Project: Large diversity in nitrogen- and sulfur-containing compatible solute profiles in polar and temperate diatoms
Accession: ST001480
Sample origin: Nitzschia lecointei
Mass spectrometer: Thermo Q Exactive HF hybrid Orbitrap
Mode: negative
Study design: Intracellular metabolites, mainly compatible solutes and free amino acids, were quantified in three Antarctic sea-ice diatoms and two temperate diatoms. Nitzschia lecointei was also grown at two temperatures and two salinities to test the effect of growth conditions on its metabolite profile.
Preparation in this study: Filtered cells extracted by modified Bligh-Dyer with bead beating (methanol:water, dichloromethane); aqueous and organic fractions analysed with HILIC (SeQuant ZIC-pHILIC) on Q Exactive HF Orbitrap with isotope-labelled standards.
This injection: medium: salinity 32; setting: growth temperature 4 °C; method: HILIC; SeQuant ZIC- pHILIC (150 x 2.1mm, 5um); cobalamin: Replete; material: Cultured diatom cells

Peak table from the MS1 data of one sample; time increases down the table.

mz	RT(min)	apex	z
111.055	20.58	5.2e5	-
99.019	20.58	4.3e5	-
120.019	20.58	3.1e5	-
76.003	20.58	3.1e5	-
69.008	20.58	3.0e5	-
94.029	20.58	2.6e5	-
98.035	20.58	2.3e5	-
216.089	20.58	2.2e5	-
108.056	20.58	2.2e5	-
72.992	20.58	1.8e5	-
110.024	20.58	1.7e5	-
154.061	20.58	1.6e5	-
164.082	20.58	1.5e5	-
188.057	20.58	1.4e5	-
61.036	20.61	3.7e5	-
60.979	20.61	2.6e5	-
61.006	20.61	2.4e5	-
272.925	20.61	1.6e5	-
143.107	20.61	1.4e5	-
60.947	20.62	4.0e5	-
119.024	20.64	3.6e5	-
61.027	20.66	3.4e5	-
214.080	20.66	2.2e5	-
222.930	20.67	9.7e4	-
60.967	20.69	6.3e5	-
84.008	20.69	1.8e5	-
61.006	20.70	1.8e5	-
61.010	20.70	1.6e5	-
191.093	20.70	1.3e5	-
60.869	20.72	6.8e5	-
232.924	20.72	9.8e4	-
61.017	20.77	5.8e5	-
227.467	20.80	1.9e5	-
161.082	20.80	1.7e5	-
76.003	20.80	1.6e5	-
253.903	20.80	1.5e5	-
94.004	20.80	1.4e5	-
230.968	20.80	1.3e5	-
205.073	20.80	1.3e5	-
129.029	20.80	1.0e5	-
60.967	20.81	5.9e5	-
141.001	20.81	1.6e5	-
115.075	20.81	1.5e5	-
91.021	20.81	1.0e5	-
101.060	20.81	1.0e5	-
175.062	20.83	5.9e5	-
84.019	20.83	2.2e5	-
184.062	20.83	2.1e5	-
94.029	20.83	1.7e5	-
188.057	20.83	1.7e5	-
185.083	20.83	1.4e5	-
100.003	20.83	1.2e5	-
176.057	20.83	9.4e4	-
76.990	20.84	3.7e5	-
61.004	20.84	2.3e5	-
256.947	20.87	1.4e5	-
208.950	20.87	1.0e5	-
280.906	20.89	1.2e5	-
227.469	20.90	2.4e5	-
174.974	20.90	9.3e4	-
146.071	20.92	3.0e5	-
133.984	20.92	2.6e5	-
183.067	20.92	2.4e5	-
136.939	20.92	1.9e5	-
174.067	20.92	1.7e5	-
108.039	20.92	1.6e5	-
225.089	20.92	1.5e5	-
119.060	20.92	1.4e5	-
89.023	20.94	1.3e5	-
112.998	20.95	1.4e5	-
61.004	20.97	2.9e5	-
142.040	20.97	1.5e5	-
200.094	20.97	1.5e5	-
91.021	20.97	1.2e5	-
102.055	20.97	9.4e4	-
60.957	20.98	2.8e5	-
76.987	20.98	2.3e5	-
72.992	20.98	1.5e5	-
192.972	20.98	1.3e5	-
114.935	20.98	1.1e5	-
61.115	21.00	5.7e5	-
90.009	21.00	5.3e5	-
112.039	21.01	1.6e5	-
88.003	21.01	1.6e5	-
135.067	21.01	9.8e4	-
171.067	21.03	5.8e5	-
241.084	21.05	1.3e5	-
151.062	21.05	1.3e5	-
97.003	21.05	1.0e5	-
173.977	21.05	9.3e4	-
141.001	21.06	1.1e5	-
65.997	21.08	6.5e5	-
159.067	21.08	6.1e5	-
162.066	21.08	5.8e5	-
189.078	21.08	5.2e5	-
93.008	21.08	5.2e5	-
111.055	21.08	5.2e5	-
125.035	21.08	5.1e5	-
186.078	21.08	4.5e5	-
138.066	21.08	4.5e5	-
94.003	21.08	4.1e5	-
177.078	21.08	3.9e5	-
202.073	21.08	3.7e5	-
117.019	21.08	3.2e5	-
61.004	21.08	3.0e5	-
191.057	21.08	3.0e5	-
135.030	21.08	2.9e5	-
216.089	21.08	2.8e5	-
127.050	21.08	2.8e5	-
123.019	21.08	2.7e5	-
67.029	21.08	2.7e5	-
76.003	21.08	2.7e5	-
158.046	21.08	2.5e5	-
160.062	21.08	2.4e5	-
178.062	21.08	2.4e5	-
84.027	21.08	2.3e5	-
205.073	21.08	2.3e5	-
201.078	21.08	2.2e5	-
179.057	21.08	2.1e5	-
151.051	21.08	2.0e5	-
133.059	21.08	1.9e5	-
177.041	21.08	1.9e5	-
165.077	21.08	1.9e5	-
134.071	21.08	1.7e5	-
135.019	21.08	1.7e5	-
162.078	21.08	1.6e5	-
176.046	21.08	1.6e5	-
156.056	21.08	1.6e5	-
210.078	21.08	1.5e5	-
100.003	21.08	1.1e5	-
84.019	21.11	2.2e5	-
98.035	21.11	1.8e5	-
185.083	21.11	1.2e5	-
157.051	21.12	6.9e5	-
87.044	21.12	1.2e5	-
137.046	21.12	1.1e5	-
135.944	21.14	1.0e5	-
61.027	21.15	3.0e5	-
60.973	21.15	2.4e5	-
213.073	21.15	2.2e5	-
214.933	21.15	1.1e5	-
73.028	21.20	1.5e5	-
101.060	21.20	1.4e5	-
84.019	21.20	1.1e5	-
60.967	21.22	6.2e5	-
193.073	21.22	1.8e5	-
204.089	21.22	1.0e5	-
120.019	21.23	1.8e5	-
202.073	21.25	3.2e5	-
76.003	21.25	2.0e5	-
156.056	21.25	1.2e5	-
60.979	21.28	2.3e5	-
154.061	21.28	1.1e5	-
118.941	21.28	7.8e4	-
171.011	21.33	1.6e5	-
108.056	21.33	1.4e5	-
119.060	21.33	1.2e5	-
151.062	21.34	1.0e5	-
201.078	21.37	1.9e5	-
114.935	21.37	1.0e5	-
94.992	21.39	1.7e5	-
96.968	21.39	1.3e5	-
165.018	21.40	1.8e5	-
230.967	21.40	9.9e4	-
132.983	21.42	6.2e5	-
60.967	21.42	5.2e5	-
63.999	21.42	1.6e5	-
174.940	21.42	1.0e5	-
166.054	21.43	8.3e4	-
146.024	21.45	9.4e4	-
61.027	21.47	2.7e5	-
60.979	21.48	2.7e5	-
272.924	21.48	2.1e5	-
115.075	21.48	1.2e5	-
191.975	21.48	9.9e4	-
220.084	21.54	1.5e5	-
228.089	21.54	9.7e4	-
